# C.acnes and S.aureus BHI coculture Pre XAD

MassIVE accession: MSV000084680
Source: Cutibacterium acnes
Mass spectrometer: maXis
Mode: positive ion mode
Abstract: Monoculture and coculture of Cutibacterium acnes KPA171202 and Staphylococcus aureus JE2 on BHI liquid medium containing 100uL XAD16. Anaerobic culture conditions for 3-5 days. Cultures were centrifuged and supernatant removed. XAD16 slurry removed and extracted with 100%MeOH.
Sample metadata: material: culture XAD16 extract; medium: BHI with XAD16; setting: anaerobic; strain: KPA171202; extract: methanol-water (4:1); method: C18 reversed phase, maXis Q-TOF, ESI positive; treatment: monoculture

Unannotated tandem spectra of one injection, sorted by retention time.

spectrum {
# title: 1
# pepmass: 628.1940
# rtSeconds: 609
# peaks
167.0547; 30,
223.0649; 77,
224.0631; 14,
225.0465; 36,
281.0485; 20,
285.0114; 47,
287.0099; 14,
299.0612; 68,
300.0624; 20,
301.0598; 19,
303.0174; 27,
355.0702; 100,
356.0717; 55,
357.0600; 29,
359.0315; 53,
371.1003; 33,
373.0843; 16,
447.2923; 18
}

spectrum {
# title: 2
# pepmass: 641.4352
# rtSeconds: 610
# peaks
117.0890; 16,
175.1312; 24,
229.1543; 5,
233.1752; 26,
234.1483; 5,
262.1452; 10,
280.1563; 25,
281.1582; 6,
292.2186; 5,
299.3056; 9,
313.1906; 9,
331.2073; 5,
389.2462; 15,
390.2575; 7,
447.2931; 13,
505.3415; 9,
563.3881; 5,
641.4355; 100
}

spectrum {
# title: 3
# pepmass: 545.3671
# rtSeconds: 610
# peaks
118.0921; 3,
133.0638; 3,
139.0764; 9,
157.1205; 11,
183.0674; 5,
185.0826; 5,
186.1246; 3,
195.1379; 3,
273.2022; 3,
277.2254; 3,
295.1914; 8,
296.1883; 4,
313.1999; 5,
371.2334; 6,
430.2952; 4,
434.2614; 4,
437.1779; 3,
545.3640; 100
}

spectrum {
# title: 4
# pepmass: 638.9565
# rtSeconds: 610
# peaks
115.0739; 68,
117.0929; 86,
118.0931; 29,
175.1332; 100,
186.1237; 30,
215.1587; 32,
233.1773; 87,
280.1579; 97,
291.2130; 60,
309.2244; 32,
371.2391; 39,
389.2548; 96,
429.2833; 28,
447.2925; 76,
505.3335; 69,
563.3770; 34,
621.4080; 40,
635.3779; 31
}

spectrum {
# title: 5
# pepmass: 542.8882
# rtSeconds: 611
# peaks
115.0725; 9,
157.1217; 100,
158.1253; 12,
193.1407; 8,
215.1658; 34,
256.2648; 30,
258.1369; 8,
283.2633; 8,
295.1855; 13,
353.2287; 10,
370.2645; 10,
371.2394; 23,
411.2712; 8,
429.2883; 23,
487.3240; 7,
527.3547; 10,
540.5386; 19,
541.3704; 9
}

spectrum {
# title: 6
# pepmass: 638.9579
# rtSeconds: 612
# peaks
117.0926; 76,
157.1216; 34,
175.1338; 100,
176.1354; 27,
215.1429; 24,
233.1748; 76,
255.1608; 23,
273.1908; 26,
280.1547; 35,
283.2632; 25,
291.2143; 43,
298.1684; 26,
389.2491; 48,
390.2548; 32,
447.2940; 54,
487.3295; 26,
505.3372; 35,
563.3765; 44
}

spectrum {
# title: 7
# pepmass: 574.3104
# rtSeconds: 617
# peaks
100.0224; 39,
116.0178; 83,
147.1156; 27,
242.9871; 34,
259.1700; 50,
299.0535; 30,
347.1415; 40,
347.1779; 80,
361.1407; 35,
389.1366; 25,
403.2076; 55,
431.1424; 25,
445.1960; 100,
446.1937; 43,
459.2627; 42,
537.3116; 43,
543.2684; 90,
544.2667; 34
}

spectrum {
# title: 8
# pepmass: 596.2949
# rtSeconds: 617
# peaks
132.0988; 2,
137.9978; 2,
208.1346; 1,
234.1095; 2,
236.1308; 2,
254.1397; 3,
309.3258; 3,
310.3141; 6,
311.3209; 2,
312.3168; 1,
326.2939; 1,
431.1389; 2,
441.2242; 2,
481.2878; 2,
497.2755; 8,
498.2814; 2,
537.3075; 3,
596.2942; 100
}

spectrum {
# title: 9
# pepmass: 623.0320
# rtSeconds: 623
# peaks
287.9477; 4,
289.9438; 8,
291.9392; 5,
331.9539; 12,
351.9592; 8,
353.9550; 5,
393.9710; 22,
413.9764; 14,
415.9717; 15,
455.9855; 19,
457.9851; 6,
475.9945; 24,
477.9900; 38,
478.9881; 5,
540.0054; 100,
541.0107; 11,
558.0159; 29,
623.0312; 84
}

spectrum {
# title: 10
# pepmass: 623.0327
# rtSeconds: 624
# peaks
125.9911; 4,
289.9435; 6,
329.9550; 5,
331.9534; 14,
351.9577; 8,
393.9704; 23,
395.9648; 6,
413.9765; 13,
415.9722; 15,
455.9874; 21,
457.9816; 7,
475.9921; 24,
477.9877; 38,
478.9841; 5,
540.0053; 100,
541.0069; 11,
558.0161; 34,
623.0317; 99
}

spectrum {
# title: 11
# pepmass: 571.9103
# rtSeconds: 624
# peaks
115.0748; 15,
121.0833; 8,
157.1223; 100,
158.1254; 13,
206.1383; 7,
215.1652; 28,
233.1747; 13,
295.1865; 7,
353.2344; 8,
371.2432; 14,
372.2429; 8,
429.2774; 17,
469.3066; 8,
487.3255; 10,
505.3282; 9,
568.5601; 15,
569.4208; 13,
569.5569; 11
}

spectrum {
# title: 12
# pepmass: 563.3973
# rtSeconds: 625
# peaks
157.1223; 70,
215.1642; 25,
273.2051; 14,
281.2960; 21,
282.2782; 78,
299.3031; 61,
309.3260; 36,
310.3069; 100,
311.3246; 17,
327.3367; 36,
328.3440; 18,
411.2837; 13,
429.2766; 19,
487.3210; 18,
560.3939; 29,
560.5215; 67,
561.3994; 32,
561.5134; 13
}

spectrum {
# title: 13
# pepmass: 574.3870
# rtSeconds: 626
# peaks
115.0751; 2,
157.1216; 6,
215.1623; 2,
233.1738; 1,
273.2126; 1,
295.1848; 1,
331.2143; 1,
353.2271; 1,
371.2436; 2,
372.2456; 1,
429.2835; 3,
430.2836; 1,
487.3274; 1,
527.3528; 1,
553.3619; 1,
563.4011; 1,
572.0375; 1,
574.3877; 100
}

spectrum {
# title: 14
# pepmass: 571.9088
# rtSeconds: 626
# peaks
99.0791; 12,
115.0753; 17,
118.0878; 12,
157.1229; 100,
158.1241; 20,
175.1365; 11,
206.1375; 16,
215.1625; 34,
273.2048; 11,
295.1879; 12,
353.2289; 13,
371.2369; 20,
429.2805; 27,
469.3117; 10,
487.3236; 12,
545.3568; 11,
563.3705; 9,
569.5697; 10
}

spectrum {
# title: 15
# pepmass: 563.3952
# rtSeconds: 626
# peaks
132.1013; 13,
157.1221; 85,
215.1655; 33,
281.2957; 34,
282.2776; 79,
299.3023; 36,
309.3265; 24,
310.3081; 89,
327.3368; 52,
328.3441; 15,
353.2335; 28,
371.2444; 15,
429.2813; 17,
527.3500; 24,
560.4100; 26,
560.5176; 100,
561.4090; 15,
561.5250; 18
}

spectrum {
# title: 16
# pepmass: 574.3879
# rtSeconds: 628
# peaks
115.0763; 2,
132.1082; 1,
155.1127; 1,
157.1214; 11,
195.0653; 1,
211.0640; 1,
215.1618; 4,
233.1790; 2,
273.2054; 2,
371.2408; 4,
429.2816; 3,
430.2999; 2,
447.2919; 2,
487.3242; 2,
545.3719; 2,
571.2146; 1,
572.3877; 3,
574.3877; 100
}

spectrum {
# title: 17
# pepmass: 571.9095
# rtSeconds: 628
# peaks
99.0795; 19,
115.0753; 13,
118.0882; 22,
157.1219; 100,
175.1316; 17,
206.1400; 16,
215.1624; 30,
233.1751; 19,
273.2026; 10,
283.2686; 12,
284.2915; 24,
295.1882; 12,
371.2431; 20,
429.2784; 40,
568.5654; 27,
569.3865; 11,
569.4276; 14,
569.5734; 22
}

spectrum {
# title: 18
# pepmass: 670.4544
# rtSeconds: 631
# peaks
117.0925; 20,
157.1011; 21,
175.1319; 19,
186.1241; 22,
233.1745; 51,
281.2928; 42,
282.2769; 72,
299.3059; 88,
300.3076; 19,
389.2499; 56,
447.2969; 50,
448.3071; 15,
505.3268; 42,
537.5341; 53,
538.5392; 34,
563.3733; 24,
621.4149; 37,
670.4619; 100
}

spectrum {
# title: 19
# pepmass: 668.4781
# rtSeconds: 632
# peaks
117.0924; 81,
132.1035; 25,
175.1336; 45,
186.1229; 25,
215.1477; 22,
233.1743; 54,
281.2931; 55,
282.2804; 90,
291.2196; 30,
299.3055; 100,
389.2510; 50,
447.2961; 62,
505.3351; 62,
537.5384; 60,
538.5411; 47,
563.3788; 36,
621.4249; 19,
665.4589; 22
}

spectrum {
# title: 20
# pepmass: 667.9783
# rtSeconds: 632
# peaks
117.0925; 41,
157.1227; 30,
175.1312; 87,
233.1715; 44,
281.2952; 67,
282.2824; 61,
299.3049; 100,
300.3126; 24,
389.2504; 71,
445.2673; 22,
447.2933; 93,
505.3355; 62,
537.5338; 71,
538.5385; 49,
552.3300; 30,
563.3781; 61,
608.3910; 27,
621.4235; 25
}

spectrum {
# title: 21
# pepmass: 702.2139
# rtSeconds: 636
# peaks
167.0539; 18,
223.0618; 73,
224.0607; 22,
225.0393; 25,
285.0091; 46,
297.0811; 18,
299.0610; 78,
300.0622; 27,
301.0601; 23,
303.0220; 22,
355.0700; 100,
356.0705; 46,
357.0692; 21,
359.0271; 82,
360.0345; 28,
371.0982; 28,
429.0852; 26,
431.0853; 20
}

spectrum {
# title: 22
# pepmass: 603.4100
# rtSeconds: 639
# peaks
157.1231; 24,
158.1260; 4,
215.1659; 5,
273.2033; 4,
353.2274; 5,
361.1917; 6,
371.2365; 8,
377.1826; 3,
414.2881; 3,
417.2539; 5,
429.2822; 6,
473.3145; 6,
475.3315; 3,
489.3028; 3,
558.0212; 3,
601.4290; 5,
601.5210; 7,
603.4120; 100
}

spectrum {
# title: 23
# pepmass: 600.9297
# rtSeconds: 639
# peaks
115.0744; 25,
157.1220; 100,
158.1247; 10,
175.1317; 16,
177.1168; 9,
193.1460; 8,
215.1619; 26,
216.1673; 12,
331.2103; 8,
353.2298; 9,
371.2414; 16,
411.2772; 8,
429.2812; 24,
447.2939; 9,
469.3131; 15,
545.3689; 8,
561.3550; 8,
587.4073; 8
}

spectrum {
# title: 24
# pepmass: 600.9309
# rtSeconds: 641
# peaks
115.0753; 8,
117.0925; 5,
157.1221; 100,
158.1278; 10,
175.1333; 7,
177.1181; 7,
206.1429; 9,
215.1647; 30,
233.1727; 14,
273.2101; 5,
295.1886; 6,
353.2284; 9,
371.2401; 11,
389.2462; 6,
411.2679; 6,
429.2805; 13,
487.3200; 11,
563.3786; 9
}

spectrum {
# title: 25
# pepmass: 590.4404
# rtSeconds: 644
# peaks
115.0795; 11,
157.1232; 100,
158.1261; 12,
167.0661; 7,
213.0748; 51,
215.1629; 16,
233.1749; 14,
295.1907; 9,
310.3103; 15,
327.3348; 11,
371.2466; 12,
429.2818; 26,
533.3779; 9,
545.3743; 11,
587.4433; 14,
587.5480; 54,
588.4429; 13,
588.5433; 29
}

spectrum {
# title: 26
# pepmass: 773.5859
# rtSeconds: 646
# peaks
132.1030; 4,
137.0903; 3,
202.1858; 3,
203.1407; 4,
219.1748; 69,
220.1789; 17,
223.0640; 3,
239.0910; 3,
249.1211; 3,
250.1295; 4,
299.0658; 6,
352.1632; 3,
359.0446; 4,
360.1944; 3,
421.2515; 4,
509.3443; 4,
715.5048; 6,
773.5884; 100
}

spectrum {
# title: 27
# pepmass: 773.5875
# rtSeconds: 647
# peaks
133.0814; 3,
157.0945; 4,
187.0326; 3,
219.1735; 83,
220.1799; 10,
303.1751; 4,
367.1938; 4,
376.2184; 4,
453.2793; 3,
455.2893; 8,
497.3287; 4,
509.3496; 7,
570.1763; 4,
580.2559; 3,
631.3356; 5,
771.3012; 4,
771.4825; 4,
773.5865; 100
}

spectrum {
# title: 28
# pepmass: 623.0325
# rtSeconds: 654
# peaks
289.9439; 8,
291.9384; 6,
331.9543; 12,
333.9483; 6,
351.9600; 7,
353.9531; 5,
373.9653; 5,
393.9705; 20,
413.9741; 16,
415.9721; 16,
455.9866; 25,
457.9882; 7,
475.9917; 19,
477.9876; 38,
540.0047; 100,
541.0076; 15,
558.0150; 29,
623.0312; 88
}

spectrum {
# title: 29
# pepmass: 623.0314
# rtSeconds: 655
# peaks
287.9455; 6,
289.9443; 7,
331.9555; 11,
351.9588; 13,
373.9649; 6,
393.9703; 24,
395.9623; 6,
411.9813; 6,
413.9753; 17,
415.9738; 15,
455.9849; 21,
475.9923; 22,
477.9886; 41,
478.9876; 6,
540.0062; 100,
541.0128; 10,
558.0157; 31,
623.0322; 79
}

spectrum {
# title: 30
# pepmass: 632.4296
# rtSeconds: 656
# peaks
115.0753; 5,
157.1226; 21,
177.1149; 4,
215.1628; 10,
229.1559; 8,
233.1747; 4,
255.1563; 4,
273.2090; 6,
295.1862; 4,
337.1707; 3,
353.2264; 4,
371.2413; 9,
372.2494; 4,
429.2832; 17,
447.2846; 4,
545.3703; 4,
629.5637; 5,
632.4290; 100
}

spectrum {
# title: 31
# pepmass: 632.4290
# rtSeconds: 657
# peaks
115.0735; 3,
117.0915; 2,
157.1217; 12,
158.1238; 2,
175.1351; 1,
177.1201; 1,
206.1380; 1,
215.1645; 3,
229.1537; 2,
273.2076; 2,
313.1926; 2,
353.2297; 3,
371.2384; 4,
372.2416; 1,
411.2647; 1,
429.2781; 3,
527.3545; 1,
632.4268; 100
}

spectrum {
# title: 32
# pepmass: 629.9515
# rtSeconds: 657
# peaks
115.0752; 10,
157.1234; 100,
158.1252; 24,
175.1326; 20,
206.1400; 13,
215.1628; 35,
233.1724; 32,
255.1551; 10,
273.2083; 16,
295.1909; 10,
371.2389; 34,
411.2771; 13,
429.2835; 24,
469.3145; 10,
487.3229; 12,
545.3692; 10,
603.4100; 10,
621.4202; 14
}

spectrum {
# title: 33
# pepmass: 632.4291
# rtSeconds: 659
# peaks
115.0746; 1,
157.1231; 8,
158.1269; 1,
206.1385; 2,
215.1641; 3,
216.1659; 1,
233.1756; 1,
273.2043; 1,
331.2522; 1,
353.2386; 1,
371.2404; 1,
429.2802; 2,
469.3151; 1,
585.3970; 1,
603.3965; 1,
611.4022; 1,
621.4145; 1,
632.4298; 100
}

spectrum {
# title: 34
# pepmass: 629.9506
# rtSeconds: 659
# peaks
99.0830; 8,
115.0763; 13,
117.0925; 10,
157.1232; 100,
158.1261; 10,
175.1310; 10,
206.1414; 14,
215.1647; 31,
233.1731; 7,
273.2037; 8,
295.1869; 8,
331.2521; 7,
353.2283; 9,
371.2374; 21,
411.2740; 8,
429.2903; 13,
469.3124; 8,
487.3254; 9
}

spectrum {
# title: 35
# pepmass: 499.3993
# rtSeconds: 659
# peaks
110.1041; 5,
118.0863; 10,
127.1501; 5,
146.0201; 5,
149.0941; 6,
175.1492; 4,
223.0895; 4,
251.0907; 4,
255.1174; 4,
296.1461; 4,
497.3627; 6,
499.3980; 100
}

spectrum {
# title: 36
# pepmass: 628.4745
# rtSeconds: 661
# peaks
99.0800; 15,
115.0764; 23,
117.0920; 6,
157.1226; 100,
158.1274; 11,
175.1344; 9,
177.1174; 8,
215.1645; 40,
216.1695; 13,
233.1754; 19,
273.1987; 6,
291.2159; 7,
353.2301; 8,
371.2393; 17,
429.2812; 23,
487.3269; 9,
527.3621; 6,
621.4227; 10
}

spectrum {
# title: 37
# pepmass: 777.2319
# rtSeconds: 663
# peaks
167.0568; 15,
223.0637; 50,
225.0447; 15,
227.0206; 9,
281.0519; 12,
285.0109; 18,
299.0604; 66,
300.0609; 19,
355.0694; 100,
356.0655; 33,
357.0605; 14,
359.0271; 51,
360.0276; 18,
361.0240; 12,
371.1003; 23,
372.1003; 16,
373.0848; 15,
429.0858; 23
}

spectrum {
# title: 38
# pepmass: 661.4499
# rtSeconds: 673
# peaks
115.0709; 6,
116.0777; 7,
117.0920; 11,
157.1215; 30,
215.1616; 18,
233.1741; 12,
273.2089; 8,
288.1336; 7,
353.2318; 7,
371.2401; 18,
429.2781; 6,
495.2643; 7,
505.3332; 7,
546.3597; 6,
551.3318; 6,
552.3464; 5,
659.4899; 9,
661.4532; 100
}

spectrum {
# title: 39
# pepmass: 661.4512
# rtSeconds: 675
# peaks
115.0744; 4,
136.0623; 4,
157.1224; 28,
158.1287; 5,
177.1161; 3,
206.1345; 4,
215.1675; 9,
233.1745; 5,
371.2357; 6,
411.2684; 3,
429.2808; 6,
527.3566; 7,
585.4017; 4,
621.4141; 3,
658.5142; 3,
659.4979; 4,
659.5685; 4,
661.4487; 100
}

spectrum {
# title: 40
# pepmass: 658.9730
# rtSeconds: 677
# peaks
115.0771; 20,
157.1230; 100,
158.1264; 13,
175.1343; 9,
177.1183; 13,
206.1393; 38,
215.1648; 41,
216.1702; 11,
233.1781; 11,
255.1543; 11,
273.2020; 12,
291.2120; 10,
353.2307; 13,
371.2420; 13,
389.2482; 14,
411.2708; 15,
429.2827; 28,
487.3176; 14
}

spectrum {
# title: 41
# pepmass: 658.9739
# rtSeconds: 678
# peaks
99.0805; 10,
115.0740; 10,
157.1228; 100,
158.1264; 18,
177.1175; 11,
206.1378; 15,
215.1655; 28,
233.1713; 15,
235.1633; 10,
273.2044; 14,
293.2029; 6,
353.2308; 10,
371.2404; 8,
429.2892; 12,
487.3206; 13,
527.3655; 7,
585.3946; 6,
621.4189; 7
}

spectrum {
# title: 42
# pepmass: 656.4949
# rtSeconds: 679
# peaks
115.0728; 15,
157.1224; 100,
158.1269; 18,
175.1307; 9,
206.1367; 8,
215.1636; 36,
233.1713; 12,
234.1766; 10,
273.2038; 11,
353.2327; 11,
371.2437; 8,
429.2822; 22,
453.1816; 7,
487.3202; 11,
566.2623; 27,
569.2684; 7,
610.2912; 14,
654.2743; 7
}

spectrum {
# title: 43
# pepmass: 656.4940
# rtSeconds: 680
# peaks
115.0748; 15,
117.0927; 6,
157.1223; 100,
158.1216; 8,
175.1310; 11,
215.1655; 10,
295.1906; 6,
313.2008; 5,
331.2526; 5,
371.2387; 13,
429.2827; 12,
453.1798; 7,
487.3228; 9,
566.2585; 16,
567.2707; 9,
585.4008; 5,
610.2803; 11,
654.2719; 6
}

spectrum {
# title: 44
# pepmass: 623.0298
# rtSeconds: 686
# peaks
274.9328; 6,
329.9628; 6,
331.9499; 10,
351.9562; 13,
353.9557; 6,
373.9678; 5,
393.9716; 31,
413.9756; 14,
415.9749; 16,
416.9556; 7,
455.9893; 25,
457.9853; 8,
475.9939; 23,
477.9901; 34,
540.0072; 100,
541.0104; 7,
558.0157; 28,
623.0342; 63
}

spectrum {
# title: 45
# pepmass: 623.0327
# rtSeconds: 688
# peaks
204.9732; 7,
227.9889; 6,
289.9419; 11,
331.9549; 10,
351.9611; 8,
373.9606; 8,
393.9680; 28,
413.9779; 13,
415.9725; 11,
455.9875; 15,
457.9741; 7,
475.9957; 20,
477.9920; 37,
478.9745; 7,
540.0065; 100,
541.0059; 8,
558.0167; 31,
623.0328; 83
}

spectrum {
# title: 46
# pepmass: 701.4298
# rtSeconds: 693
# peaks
123.1146; 2,
136.0788; 3,
152.0878; 2,
214.1533; 2,
223.0721; 2,
226.0649; 2,
229.1010; 2,
266.1826; 2,
302.0730; 2,
303.0373; 3,
321.2061; 2,
356.0644; 2,
376.9893; 2,
447.2943; 2,
699.3722; 2,
699.4942; 2,
701.4278; 100
}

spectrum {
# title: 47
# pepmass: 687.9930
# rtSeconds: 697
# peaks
99.0809; 11,
115.0754; 17,
117.0923; 17,
157.1234; 100,
159.1303; 11,
177.1176; 15,
206.1408; 25,
215.1629; 34,
233.1758; 32,
255.1639; 12,
291.2130; 9,
371.2461; 28,
405.2140; 11,
429.2862; 23,
487.3279; 10,
601.3976; 13,
685.4238; 42,
686.4382; 27
}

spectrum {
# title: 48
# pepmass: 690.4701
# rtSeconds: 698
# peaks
117.0911; 2,
157.1217; 19,
177.1219; 2,
206.1366; 9,
215.1651; 5,
233.1729; 2,
235.1631; 2,
264.1788; 1,
295.1880; 2,
353.2333; 2,
354.2310; 2,
371.2341; 3,
411.2674; 2,
429.2813; 3,
487.3236; 2,
545.3599; 2,
688.4860; 2,
690.4712; 100
}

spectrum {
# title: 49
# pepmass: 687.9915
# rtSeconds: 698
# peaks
99.0815; 13,
117.0895; 9,
157.1225; 100,
158.1256; 13,
175.1357; 10,
177.1191; 9,
206.1416; 22,
215.1630; 27,
233.1743; 19,
273.2032; 14,
331.2375; 8,
371.2333; 9,
429.2794; 23,
447.3052; 8,
487.3228; 12,
603.4094; 8,
685.4272; 21,
686.4283; 13
}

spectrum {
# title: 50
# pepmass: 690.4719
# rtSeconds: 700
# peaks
115.0754; 2,
157.1227; 12,
158.1252; 2,
177.1175; 1,
206.1396; 3,
215.1631; 3,
233.1762; 2,
235.1584; 1,
273.2075; 1,
331.2510; 1,
371.2396; 2,
411.2799; 1,
429.2819; 2,
487.3197; 2,
527.3569; 1,
688.4855; 1,
688.5505; 1,
690.4706; 100
}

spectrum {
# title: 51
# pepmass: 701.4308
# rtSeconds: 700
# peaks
126.0622; 3,
132.9897; 4,
199.0011; 4,
237.1133; 4,
292.0647; 3,
299.0635; 5,
304.0197; 4,
316.0990; 3,
454.1573; 3,
515.3652; 4,
589.2788; 3,
611.3016; 4,
613.5585; 4,
699.4153; 53,
701.4296; 100
}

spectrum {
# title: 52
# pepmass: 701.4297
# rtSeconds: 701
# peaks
224.0634; 4,
239.2292; 4,
249.0812; 4,
295.2277; 4,
343.1758; 4,
347.1927; 4,
347.2725; 4,
383.1026; 4,
483.1776; 4,
496.9941; 5,
540.4517; 4,
618.9946; 5,
646.3760; 4,
698.3453; 6,
699.3020; 6,
699.4134; 31,
699.5372; 4,
701.4308; 100
}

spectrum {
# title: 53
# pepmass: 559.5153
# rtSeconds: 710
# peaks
176.0653; 7,
181.1335; 5,
182.1286; 6,
230.1617; 6,
273.0992; 6,
278.1179; 6,
461.1638; 6,
557.4398; 39,
559.5183; 100
}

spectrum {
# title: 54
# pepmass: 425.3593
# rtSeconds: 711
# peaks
175.1078; 5,
181.1082; 5,
192.1301; 5,
199.9915; 5,
276.0609; 6,
277.1270; 5,
279.1167; 6,
338.2234; 5,
365.1683; 5,
379.2287; 6,
382.2744; 6,
423.2316; 7,
425.3604; 100
}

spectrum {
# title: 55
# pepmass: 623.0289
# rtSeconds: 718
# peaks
204.9759; 13,
287.9458; 9,
331.9542; 12,
349.9734; 9,
351.9477; 11,
353.9479; 13,
354.9490; 14,
393.9704; 30,
413.9829; 13,
415.9751; 21,
455.9868; 18,
458.9942; 10,
475.9874; 34,
477.9866; 49,
540.0041; 96,
541.0098; 19,
558.0123; 19,
623.0297; 100
}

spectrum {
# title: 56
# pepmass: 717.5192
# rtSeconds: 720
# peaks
100.0868; 16,
117.0915; 13,
157.1222; 100,
158.1250; 21,
177.1142; 12,
206.1434; 24,
215.1676; 50,
234.1739; 16,
273.2066; 15,
291.2198; 14,
293.1965; 13,
295.1937; 17,
371.2370; 30,
445.1370; 14,
489.0993; 15,
603.4221; 26,
643.4361; 14,
715.4567; 13
}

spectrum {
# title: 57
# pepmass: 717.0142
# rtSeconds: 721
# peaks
99.0801; 9,
115.0745; 20,
132.9893; 11,
157.1242; 100,
175.1340; 16,
176.0634; 14,
215.1671; 52,
216.1679; 11,
233.1640; 15,
291.2186; 10,
295.1944; 17,
331.2455; 10,
355.9970; 10,
395.2578; 10,
411.2761; 10,
429.2705; 16,
487.3172; 17,
679.4529; 12
}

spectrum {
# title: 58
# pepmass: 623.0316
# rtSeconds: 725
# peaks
148.9656; 11,
265.9384; 15,
288.9303; 16,
290.0090; 15,
311.9438; 11,
331.9609; 11,
340.3557; 11,
393.9673; 22,
413.9687; 27,
415.9801; 25,
455.9875; 43,
458.0004; 12,
475.9940; 20,
477.9858; 52,
540.0054; 87,
541.0082; 14,
558.0162; 49,
623.0305; 100
}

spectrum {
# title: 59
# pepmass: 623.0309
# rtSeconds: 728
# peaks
125.9935; 19,
195.0948; 11,
219.0631; 10,
289.9420; 10,
331.9562; 18,
353.9494; 11,
393.9691; 43,
413.9832; 17,
415.9666; 36,
455.9859; 17,
475.9918; 24,
477.9885; 67,
478.9761; 15,
494.0043; 13,
540.0007; 99,
558.0246; 48,
602.0447; 11,
623.0331; 100
}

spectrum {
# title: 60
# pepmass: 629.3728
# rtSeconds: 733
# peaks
95.0844; 7,
97.0615; 7,
176.0645; 6,
209.1619; 6,
213.1129; 6,
214.0864; 5,
229.1546; 5,
384.1559; 5,
555.5289; 5,
585.5275; 11,
626.3182; 5,
627.3399; 7,
629.3738; 100
}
